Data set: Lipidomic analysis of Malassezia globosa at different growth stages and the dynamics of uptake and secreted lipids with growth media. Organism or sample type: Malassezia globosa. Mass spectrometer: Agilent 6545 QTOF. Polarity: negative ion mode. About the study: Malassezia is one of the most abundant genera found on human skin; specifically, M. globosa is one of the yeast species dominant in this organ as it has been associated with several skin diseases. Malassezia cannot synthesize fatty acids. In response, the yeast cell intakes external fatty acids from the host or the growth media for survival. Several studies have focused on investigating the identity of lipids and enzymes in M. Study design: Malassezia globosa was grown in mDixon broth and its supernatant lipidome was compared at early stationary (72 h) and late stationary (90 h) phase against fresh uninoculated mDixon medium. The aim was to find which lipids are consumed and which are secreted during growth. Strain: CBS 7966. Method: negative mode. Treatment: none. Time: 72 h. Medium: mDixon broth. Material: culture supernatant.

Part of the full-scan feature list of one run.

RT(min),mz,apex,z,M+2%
22.11,203.015,1.2e3,-,-
22.11,104.021,1.1e3,-,-
22.11,173.061,9.5e2,-,-
22.12,457.325,9.4e2,-,-
22.12,769.621,1.1e3,1,-
22.13,471.334,9.2e2,-,-
22.13,721.454,9.2e2,-,-
22.14,201.055,9.7e2,-,-
22.14,415.318,2.1e3,-,-
22.14,444.353,9.3e2,-,-
22.16,202.002,9.0e2,-,-
22.16,128.002,1.2e3,-,-
22.17,501.308,1.0e3,-,-
22.19,1908.450,1.0e3,1,84
22.21,134.895,1.5e3,-,-
22.21,116.928,1.4e3,-,-
22.22,163.003,8.9e2,-,-
22.23,607.461,1.0e3,-,-
22.24,113.003,1.8e3,-,-
22.26,415.315,1.8e3,-,-
22.26,415.308,1.5e3,-,-
22.26,415.322,1.4e3,-,-
22.28,157.012,1.2e3,-,-
22.28,559.315,1.1e3,-,-
22.30,532.318,1.3e3,-,-
22.30,312.173,1.1e3,-,-
22.31,709.649,9.0e2,-,-
22.32,413.309,9.1e2,-,-
22.33,218.054,1.5e3,-,-
22.34,218.032,9.8e2,-,-
22.34,156.014,1.2e3,-,-
22.35,275.168,8.9e2,-,-
22.36,219.028,9.2e2,-,-
22.36,163.004,1.6e3,-,-
22.37,207.011,9.5e2,-,-
22.38,202.020,1.0e3,-,-
22.39,415.320,1.4e3,-,-
22.39,149.008,9.0e2,-,-
22.40,1601.374,2.2e3,1,-
22.40,1720.367,1.1e3,1,-
22.40,218.928,1.0e3,-,-
22.40,157.016,9.8e2,-,-
22.41,297.048,1.8e3,-,-
22.41,1715.370,1.7e3,1,-
22.42,530.321,1.6e3,-,-
22.42,1719.369,1.6e3,-,-
22.42,415.306,1.7e3,-,-
22.42,139.007,1.5e3,-,-
22.42,104.001,9.1e2,-,-
22.44,116.928,1.5e3,-,-
22.44,248.961,9.0e2,-,-
22.45,162.007,9.9e2,-,-
22.46,163.004,9.7e2,-,-
22.46,559.312,9.1e2,-,-
22.47,415.316,1.7e3,-,-
22.47,218.032,1.2e3,-,-
22.48,490.317,1.3e3,-,-
22.48,824.631,9.7e2,-,-
22.50,257.937,1.0e3,-,-
22.50,118.996,9.6e2,-,-
22.51,559.325,9.3e2,-,-
22.52,558.315,9.4e2,-,-
22.52,825.630,1.1e3,-,-
22.53,531.318,1.8e3,-,-
22.53,149.005,9.7e2,-,-
22.53,102.005,1.4e3,-,-
22.55,756.628,9.4e2,-,-
22.55,559.331,1.0e3,-,-
22.56,297.155,9.5e2,-,-
22.57,175.874,9.1e2,-,-
22.57,157.016,1.0e3,-,-
22.58,174.007,1.1e3,-,-
22.58,234.026,9.2e2,-,-
22.59,119.026,1.1e3,-,-
22.59,415.307,1.4e3,-,-
22.61,500.310,9.3e2,-,-
22.62,501.308,1.0e3,-,-
22.63,248.973,1.0e3,-,-
22.64,1983.467,9.0e2,1,-
22.66,231.015,1.1e3,-,-
22.67,471.334,9.4e2,-,-
22.67,528.452,9.9e2,-,-
22.67,165.001,9.7e2,-,-
22.68,241.058,1.0e3,-,-
22.68,315.077,9.6e2,-,-
22.68,292.055,9.4e2,-,-
22.68,415.321,2.0e3,-,-
22.68,240.061,1.8e3,-,-
22.68,1529.356,1.4e3,-,-
22.68,1606.372,1.2e3,-,-
22.69,1604.374,1.9e3,-,-
22.69,157.014,1.3e3,-,-
22.69,431.301,1.3e3,-,-
22.69,224.030,1.8e3,-,-
22.69,461.327,1.8e3,-,-
22.69,607.461,1.7e3,-,-
22.69,502.365,1.5e3,-,-
22.69,289.059,1.3e3,-,-
22.70,371.067,1.8e3,-,-
22.70,500.365,1.8e3,-,-
22.70,713.623,1.5e3,-,-
22.70,149.009,1.1e3,-,-
22.70,414.312,1.1e3,-,-
22.70,275.056,2.0e3,-,-
22.70,453.291,2.0e3,1,32
22.70,1605.374,1.9e3,-,-
22.70,1601.374,1.6e3,1,-
22.70,399.313,1.5e3,-,-
22.70,1530.354,1.3e3,-,-
22.70,298.048,1.2e3,-,-
22.70,265.051,1.1e3,-,-
22.70,201.056,9.9e2,-,-
22.70,543.444,9.1e2,-,-
22.71,186.007,2.3e3,-,-
22.71,191.001,2.0e3,-,-
22.71,527.449,2.0e3,-,-
22.71,415.310,2.0e3,-,-
22.71,205.014,1.5e3,-,-
22.71,305.047,1.3e3,-,-
22.71,274.060,1.3e3,-,-
22.71,217.054,1.2e3,-,-
22.72,474.316,2.1e3,1,-
22.72,104.021,1.4e3,-,-
22.72,304.051,1.4e3,-,-
22.72,783.566,1.1e3,1,-
22.72,1528.355,9.7e2,-,-
22.72,173.061,9.0e2,-,-
22.72,294.181,9.0e2,-,-
22.73,233.009,2.3e3,-,-
22.73,313.218,2.2e3,-,-
22.73,487.363,1.9e3,-,-
22.73,509.317,1.7e3,1,-
22.73,261.004,1.5e3,-,-
22.73,399.295,1.4e3,-,-
22.73,335.012,1.0e3,-,-
22.73,115.001,1.9e3,-,-
22.73,205.053,1.7e3,-,-
22.73,114.005,1.4e3,-,-
22.73,314.080,1.2e3,-,-
22.73,144.052,1.2e3,-,-
22.73,219.028,1.2e3,-,-
22.73,200.060,1.1e3,-,-
22.74,203.000,1.4e3,-,-
22.74,1954.984,9.4e2,-,-
22.74,202.002,9.2e2,-,-
22.75,105.017,2.3e3,-,-
22.75,175.004,1.8e3,-,-
22.75,418.326,1.6e3,-,-
22.75,202.019,1.3e3,-,-
22.75,232.013,2.1e3,-,-
22.75,416.325,2.0e3,-,-
22.75,161.004,1.0e3,-,-
22.76,413.309,2.0e3,-,-
22.76,429.302,1.4e3,-,-
22.77,995.880,1.4e3,-,-
22.77,412.312,1.1e3,-,-
22.77,461.330,1.8e3,-,-
22.77,444.321,1.4e3,-,-
22.77,340.205,1.1e3,-,-
22.78,305.050,1.3e3,-,-
22.78,414.328,8.9e2,-,-
22.78,112.007,1.4e3,-,-
22.78,204.017,1.3e3,-,-
22.78,996.882,1.2e3,-,-
22.79,769.621,1.2e3,1,-
22.79,203.016,1.2e3,-,-
22.79,297.154,1.0e3,-,-
22.80,559.313,1.1e3,-,-
22.80,157.014,1.6e3,-,-
22.80,218.032,9.5e2,-,-
22.81,532.319,1.2e3,-,-
22.82,312.173,9.4e2,-,-
22.82,501.307,1.4e3,-,-
22.82,128.002,1.2e3,-,-
22.82,490.316,1.0e3,-,-
22.83,234.026,1.0e3,-,-
22.83,275.169,9.7e2,-,-
22.84,487.356,1.5e3,-,-
22.84,247.061,9.6e2,-,-
22.85,339.328,1.1e3,-,-
22.86,425.260,1.1e3,-,-
22.87,102.005,1.5e3,-,-
22.88,558.316,1.0e3,-,-
22.89,500.308,9.6e2,-,-
22.90,531.318,1.9e3,-,-
22.91,248.970,9.6e2,-,-
22.91,186.956,9.2e2,-,-
22.92,559.330,1.1e3,-,-
22.93,371.067,1.1e3,-,-
22.93,207.010,1.0e3,-,-
22.93,444.355,9.1e2,-,-
22.94,297.048,1.2e3,-,-
22.94,142.925,9.3e2,-,-
22.94,1789.388,2.0e3,1,-
22.95,118.997,1.1e3,-,-
22.96,1675.394,1.8e3,-,-
22.97,1681.388,1.2e3,-,-
22.97,118.000,8.9e2,-,-
22.99,219.028,9.4e2,-,-
22.99,185.011,1.0e3,-,-
